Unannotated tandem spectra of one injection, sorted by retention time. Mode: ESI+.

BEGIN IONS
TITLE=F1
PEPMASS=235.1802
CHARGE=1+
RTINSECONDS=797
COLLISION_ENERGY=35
86.0417 100
87.0530 6
190.0134 2
END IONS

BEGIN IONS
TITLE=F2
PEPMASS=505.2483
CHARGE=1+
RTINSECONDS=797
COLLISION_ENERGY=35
144.9893 3
163.0707 14
199.0531 3
216.9107 2
252.8989 100
266.3160 2
271.8955 1
289.1600 3
308.2066 5
324.9337 4
325.6915 1
327.2125 3
342.3536 1
343.1922 2
355.3546 4
358.0914 3
372.3776 10
373.2842 8
383.9119 1
394.1032 5
415.5103 2
416.1372 1
438.0916 2
439.2424 3
460.0263 2
462.3754 1
485.3969 2
END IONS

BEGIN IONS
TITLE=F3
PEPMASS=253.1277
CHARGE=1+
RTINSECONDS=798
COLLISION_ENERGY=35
73.0787 1
85.0530 8
90.9303 12
97.0140 3
127.0435 11
132.9915 1
144.9825 35
157.1128 6
162.8885 100
168.9778 8
199.1669 18
217.1116 16
235.1471 5
END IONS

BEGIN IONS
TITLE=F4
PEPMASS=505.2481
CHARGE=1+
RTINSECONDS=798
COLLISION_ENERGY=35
145.1358 1
162.9689 6
199.1214 3
217.0794 2
252.9246 100
288.8651 1
306.9603 4
324.2582 2
324.9424 7
342.7637 1
372.3037 1
413.7067 1
414.7017 23
468.2378 1
469.0030 2
END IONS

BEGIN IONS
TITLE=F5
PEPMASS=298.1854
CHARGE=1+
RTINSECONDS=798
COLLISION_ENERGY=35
145.1081 1
162.9034 4
175.1586 1
199.0485 3
234.1977 1
235.2681 1
251.0119 3
252.2732 16
253.0424 100
260.8227 2
262.9343 4
271.1815 3
277.1556 20
278.1982 9
279.2015 7
280.1856 4
281.2249 4
END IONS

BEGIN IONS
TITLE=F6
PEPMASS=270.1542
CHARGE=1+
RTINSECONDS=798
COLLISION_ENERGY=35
252.8916 100
END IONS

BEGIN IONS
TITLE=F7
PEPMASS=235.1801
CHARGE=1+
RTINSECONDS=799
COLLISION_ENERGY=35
86.0786 100
END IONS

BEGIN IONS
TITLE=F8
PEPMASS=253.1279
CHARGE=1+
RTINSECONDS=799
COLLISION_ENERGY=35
85.0332 8
90.8757 11
97.0717 2
126.9937 11
132.9243 1
145.0515 38
157.0319 5
162.8694 100
169.0448 7
198.9539 23
207.0394 2
217.0826 18
235.0104 6
END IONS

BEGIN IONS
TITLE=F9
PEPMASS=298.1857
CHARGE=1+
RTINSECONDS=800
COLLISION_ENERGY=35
135.0156 5
136.1241 2
147.0827 1
148.1597 6
163.0104 10
199.0143 3
205.1942 1
211.1113 2
238.2567 2
243.1496 2
243.7855 1
244.9214 2
251.0709 16
252.9736 100
255.0463 3
257.1877 4
261.2932 2
263.2186 5
264.8976 4
269.2939 2
271.0561 10
277.0351 39
278.3322 5
279.0795 21
280.1322 16
281.0547 10
289.1883 1
291.0724 2
END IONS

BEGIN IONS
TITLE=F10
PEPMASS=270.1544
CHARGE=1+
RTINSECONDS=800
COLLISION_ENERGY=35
252.8675 100
END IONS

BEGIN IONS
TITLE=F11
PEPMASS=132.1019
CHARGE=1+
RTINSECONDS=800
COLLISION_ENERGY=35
86.0489 100
END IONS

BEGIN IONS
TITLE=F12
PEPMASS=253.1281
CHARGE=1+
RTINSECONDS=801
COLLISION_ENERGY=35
73.0836 1
85.0282 9
90.8697 11
97.0187 2
109.0059 1
126.9967 12
133.0046 1
145.0285 37
157.0406 5
162.8757 100
169.0632 7
199.0501 25
207.1690 3
210.9363 2
216.9967 17
234.2723 1
234.9523 6
END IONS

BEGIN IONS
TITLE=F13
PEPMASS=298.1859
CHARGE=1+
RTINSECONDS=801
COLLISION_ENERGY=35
130.0707 1
134.9812 3
147.9806 11
151.1855 1
156.1257 1
163.1263 5
198.7815 2
219.0933 2
236.9279 4
242.0764 2
250.9600 20
251.9987 11
253.0027 100
253.9610 2
255.1568 3
256.9697 8
260.2692 2
261.1816 4
263.2136 14
267.1512 1
271.1741 4
274.9093 2
277.0548 60
277.9279 8
279.0386 29
280.0659 10
280.9528 9
288.2544 3
END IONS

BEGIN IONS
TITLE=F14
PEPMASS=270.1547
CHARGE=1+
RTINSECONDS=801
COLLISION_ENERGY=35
251.2479 1
252.8799 100
END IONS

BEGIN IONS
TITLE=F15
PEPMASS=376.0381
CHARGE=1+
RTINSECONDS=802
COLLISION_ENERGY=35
307.9370 100
END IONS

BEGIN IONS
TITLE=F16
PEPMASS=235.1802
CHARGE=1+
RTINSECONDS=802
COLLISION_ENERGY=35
86.0887 100
87.1558 5
END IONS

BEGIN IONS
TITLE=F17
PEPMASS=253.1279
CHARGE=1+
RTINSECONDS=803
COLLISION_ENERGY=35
73.0951 1
84.9777 9
90.9307 13
97.1056 3
108.9826 1
127.0751 13
144.9497 40
157.1436 3
162.9110 100
169.0926 7
198.9984 27
207.1070 2
211.0491 1
217.0231 14
235.0118 6
END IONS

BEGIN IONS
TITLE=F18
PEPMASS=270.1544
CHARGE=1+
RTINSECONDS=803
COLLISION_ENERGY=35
163.0048 1
252.3340 20
252.9810 100
END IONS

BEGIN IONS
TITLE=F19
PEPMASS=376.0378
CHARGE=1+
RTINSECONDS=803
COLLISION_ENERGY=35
307.9735 100
308.9368 7
END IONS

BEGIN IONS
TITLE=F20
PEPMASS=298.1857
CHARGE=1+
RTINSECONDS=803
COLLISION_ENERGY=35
106.1005 2
116.9792 4
129.8999 6
135.0467 2
136.1037 6
146.9144 2
148.1384 2
163.0327 3
169.1388 3
170.1732 3
198.2299 2
210.1194 5
214.0996 3
225.1879 3
226.2531 5
233.0540 4
248.8637 3
252.9428 100
254.9849 4
256.2336 2
257.1327 2
262.0866 2
263.0226 2
266.2326 2
277.9114 14
280.3015 27
281.2960 4
282.2600 4
END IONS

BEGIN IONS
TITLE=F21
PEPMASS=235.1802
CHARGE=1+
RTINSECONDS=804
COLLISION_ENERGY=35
86.0513 100
87.1298 5
END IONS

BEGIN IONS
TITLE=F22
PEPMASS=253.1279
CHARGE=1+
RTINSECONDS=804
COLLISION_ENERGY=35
73.0826 2
85.0132 8
90.8850 12
97.1171 2
127.0315 13
133.0740 1
145.0478 34
157.1410 3
162.8979 100
169.0324 9
198.9862 29
216.2675 2
217.0919 12
234.8707 7
END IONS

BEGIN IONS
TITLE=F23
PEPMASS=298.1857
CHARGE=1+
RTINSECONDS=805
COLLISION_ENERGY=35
97.0625 2
135.8803 3
144.8455 4
148.1726 13
162.8359 2
183.1341 2
199.2566 2
216.1849 2
234.9096 2
235.9764 4
241.9671 3
251.2222 9
252.9785 57
254.1352 2
255.0869 2
257.1201 4
260.9585 3
262.0351 1
263.0000 30
268.8228 2
271.2916 5
275.2053 4
277.0833 100
278.1724 17
279.1472 17
280.2998 18
281.0615 10
287.7257 2
END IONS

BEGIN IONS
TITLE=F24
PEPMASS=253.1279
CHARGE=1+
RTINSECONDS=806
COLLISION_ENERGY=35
85.0259 8
90.9494 11
97.1159 2
109.1051 1
127.0729 13
132.9352 1
145.0931 38
157.0684 2
162.8999 100
169.0078 10
198.9906 28
207.1078 2
216.9693 11
235.0204 5
END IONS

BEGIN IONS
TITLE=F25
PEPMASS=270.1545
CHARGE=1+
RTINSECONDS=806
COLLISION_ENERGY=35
252.8984 100
END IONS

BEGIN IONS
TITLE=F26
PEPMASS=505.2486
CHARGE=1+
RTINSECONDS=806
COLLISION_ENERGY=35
145.1299 1
163.0165 5
199.1208 2
216.9494 1
252.8978 100
324.9807 10
413.9953 7
414.8617 20
END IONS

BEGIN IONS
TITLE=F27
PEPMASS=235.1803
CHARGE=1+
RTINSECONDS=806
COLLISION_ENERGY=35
86.0594 100
87.0674 5
END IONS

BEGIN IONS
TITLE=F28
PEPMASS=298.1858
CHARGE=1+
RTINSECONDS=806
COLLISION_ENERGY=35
97.0352 2
106.9356 4
110.0998 2
124.1662 5
128.1604 1
135.8710 23
148.1771 4
150.8255 4
185.2045 4
196.0566 8
197.0715 5
212.9667 13
237.9242 5
242.2372 8
252.9224 100
254.1637 5
255.1631 1
261.2790 3
262.0372 7
263.1306 4
269.3081 2
270.3262 4
274.9039 4
277.9728 2
279.7584 5
281.1952 16
282.8978 3
289.3269 7
END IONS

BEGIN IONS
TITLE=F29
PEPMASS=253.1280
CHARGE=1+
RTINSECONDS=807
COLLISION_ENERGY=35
85.0842 7
91.0374 10
97.1248 2
127.0180 14
145.1639 32
157.0139 2
162.9019 100
168.9887 10
198.9827 29
207.1227 2
216.9098 15
234.8331 7
END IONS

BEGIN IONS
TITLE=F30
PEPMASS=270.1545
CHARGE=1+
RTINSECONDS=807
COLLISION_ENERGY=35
162.9899 1
252.8638 100
END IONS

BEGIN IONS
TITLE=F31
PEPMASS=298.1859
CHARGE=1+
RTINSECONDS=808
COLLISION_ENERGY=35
127.1241 4
135.1326 4
148.1530 4
154.0278 2
162.8807 3
173.0923 3
197.2163 2
205.1162 2
208.0809 2
208.9893 2
217.0936 6
221.8861 3
225.0578 3
238.2383 2
251.0911 18
252.2950 5
253.0140 56
256.9492 2
261.7824 7
262.9553 22
264.2834 2
269.0826 6
271.1965 9
277.0675 100
278.1968 19
279.0805 23
279.9152 6
280.9963 7
END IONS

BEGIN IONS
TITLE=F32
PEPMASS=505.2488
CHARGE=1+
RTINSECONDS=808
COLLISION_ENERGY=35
162.8226 15
180.0085 4
199.1240 7
204.2445 9
211.2420 5
217.0723 5
227.1780 11
234.8857 3
250.7211 4
252.8754 100
258.7368 2
324.8749 7
342.7397 11
343.3973 7
371.4293 2
372.0624 4
372.8044 8
389.1296 3
390.1573 19
392.0785 4
414.0006 5
415.0033 15
417.0640 4
487.5757 15
489.0810 6
496.2434 26
END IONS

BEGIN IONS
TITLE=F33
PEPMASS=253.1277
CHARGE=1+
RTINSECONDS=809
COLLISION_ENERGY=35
73.0996 1
85.0238 8
91.0940 8
97.0251 2
127.0069 15
132.9076 1
145.0660 38
157.0982 2
162.8725 100
169.0817 9
198.9877 30
207.1452 1
211.0359 1
216.8652 14
234.1484 2
235.0158 6
END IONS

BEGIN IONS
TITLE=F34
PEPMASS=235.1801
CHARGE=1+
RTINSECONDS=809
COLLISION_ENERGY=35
86.0894 100
END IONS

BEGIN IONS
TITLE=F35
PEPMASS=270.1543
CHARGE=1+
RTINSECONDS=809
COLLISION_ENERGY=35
162.9924 1
252.3699 15
252.9923 100
END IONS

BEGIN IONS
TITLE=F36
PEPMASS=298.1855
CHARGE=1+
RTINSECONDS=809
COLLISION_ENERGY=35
119.0597 3
125.9985 2
136.0364 5
145.1439 2
161.1186 2
178.0455 2
183.1922 3
195.0805 2
215.1426 2
225.0977 2
235.2503 4
237.1384 2
239.2709 4
241.2589 2
250.9240 23
253.1450 38
254.2379 2
255.1920 2
256.1974 3
257.0967 5
261.1933 2
263.2353 11
271.1550 4
277.0706 100
277.9852 10
279.0973 36
280.2621 23
281.1387 9
END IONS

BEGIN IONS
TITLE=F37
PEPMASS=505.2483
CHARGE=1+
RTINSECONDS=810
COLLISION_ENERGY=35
181.0811 11
199.0853 8
203.0578 10
215.2069 8
252.8587 63
290.8484 8
298.8286 8
323.6908 8
325.1725 8
340.1441 7
343.1010 33
347.4305 6
359.0490 19
372.3185 22
374.6743 9
376.1904 31
390.4113 28
393.8251 18
414.9088 26
423.0406 17
427.6971 8
429.2408 6
431.7568 5
434.2643 19
441.9891 19
454.5005 10
458.9118 10
487.2892 100
END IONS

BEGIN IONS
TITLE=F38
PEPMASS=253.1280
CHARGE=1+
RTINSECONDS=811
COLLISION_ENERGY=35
73.0648 2
85.0053 11
90.9269 12
109.0442 1
127.0125 16
133.1766 1
144.9602 46
157.0354 3
162.9455 100
169.1715 9
195.1621 2
199.0889 34
207.0379 7
208.1336 1
210.8686 5
216.9717 15
228.9761 1
234.0819 4
235.0196 11
END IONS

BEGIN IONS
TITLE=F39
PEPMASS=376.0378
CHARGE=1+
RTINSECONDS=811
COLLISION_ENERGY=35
307.9757 100
309.0042 7
END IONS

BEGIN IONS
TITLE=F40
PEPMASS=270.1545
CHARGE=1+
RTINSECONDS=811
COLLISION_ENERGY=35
251.2388 2
252.8680 100
END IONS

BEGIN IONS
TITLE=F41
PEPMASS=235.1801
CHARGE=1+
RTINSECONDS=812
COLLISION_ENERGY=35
86.0473 100
87.1485 5
END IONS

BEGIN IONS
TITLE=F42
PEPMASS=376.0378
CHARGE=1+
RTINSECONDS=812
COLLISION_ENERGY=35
307.9549 100
309.0127 5
END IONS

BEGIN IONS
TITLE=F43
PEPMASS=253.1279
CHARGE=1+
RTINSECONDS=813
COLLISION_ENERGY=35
85.0372 4
90.9848 8
97.0707 7
109.1172 9
124.0092 4
138.1562 5
142.9181 5
144.0564 5
145.0947 28
146.9113 11
157.0682 6
161.0641 7
162.1604 7
163.0966 55
168.9445 18
173.0509 5
180.8246 10
183.0908 5
185.0135 10
197.0702 32
199.0602 12
203.2001 5
207.0869 30
212.0479 14
216.8504 13
230.2380 6
235.1693 100
236.0701 6
END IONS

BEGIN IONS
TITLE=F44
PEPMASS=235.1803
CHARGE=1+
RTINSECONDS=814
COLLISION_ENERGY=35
86.0329 100
87.0828 6
END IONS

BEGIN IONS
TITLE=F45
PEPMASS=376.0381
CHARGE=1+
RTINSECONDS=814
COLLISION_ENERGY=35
307.9490 100
308.9713 7
END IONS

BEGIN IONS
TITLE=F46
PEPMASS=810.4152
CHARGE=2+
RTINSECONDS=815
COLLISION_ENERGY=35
308.2195 3
439.2272 3
456.2315 4
538.2100 3
555.2067 4
665.8516 11
666.5211 14
680.0309 88
680.9366 11
722.3917 15
723.0975 15
727.6743 7
728.5031 4
736.3317 100
737.1231 80
787.8615 19
788.6652 16
793.4079 13
994.4509 9
995.4022 5
1065.4707 13
1066.4962 8
1164.4993 33
1165.4639 17
1166.4653 8
1221.5248 15
1222.5232 8
1358.6019 3
END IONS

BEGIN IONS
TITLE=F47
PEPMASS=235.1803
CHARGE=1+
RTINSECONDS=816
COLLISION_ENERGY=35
86.0635 100
87.0714 5
END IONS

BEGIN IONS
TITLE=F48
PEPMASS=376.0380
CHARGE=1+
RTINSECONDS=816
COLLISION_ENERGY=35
307.9850 100
309.0081 9
END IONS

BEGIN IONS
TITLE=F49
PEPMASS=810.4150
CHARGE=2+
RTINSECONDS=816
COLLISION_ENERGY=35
308.2495 4
456.2787 3
665.8304 15
666.6248 14
671.1981 3
680.0393 87
681.0417 17
722.6287 24
723.4948 4
727.7519 8
736.3480 100
737.0879 90
787.8144 18
788.6310 15
792.7702 3
793.5703 11
801.4755 3
994.3630 7
995.3392 3
1065.4441 12
1066.4375 6
1164.5029 32
1165.5754 20
1166.5911 6
1221.5096 13
1222.5571 11
1223.5286 4
1358.4993 3
END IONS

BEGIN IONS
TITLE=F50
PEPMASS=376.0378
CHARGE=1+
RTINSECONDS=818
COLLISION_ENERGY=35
307.9981 100
308.9985 7
END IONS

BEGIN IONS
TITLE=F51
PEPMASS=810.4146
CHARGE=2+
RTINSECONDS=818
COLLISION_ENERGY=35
308.1711 3
456.2618 2
665.8848 7
666.4944 6
679.7776 28
680.4984 28
681.5098 2
722.3920 8
723.0356 6
727.8477 5
735.2383 2
736.5262 100
737.4573 16
788.0881 17
789.0220 2
792.7437 3
793.6006 6
994.4089 4
995.4246 2
1065.4656 9
1066.5404 4
1164.4725 22
1165.4762 12
1166.5500 5
1221.5651 9
1222.4807 5
1223.5596 3
1358.5848 2
END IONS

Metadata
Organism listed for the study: Cucurbita maxima
Acquired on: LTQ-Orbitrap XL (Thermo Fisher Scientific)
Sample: tissue: fruit; treatment: raw; organism: Cucurbita maxima; isolate: KDRI2022_SE67_CM0001
Project: LC-MS analysis of boiled squash
Repository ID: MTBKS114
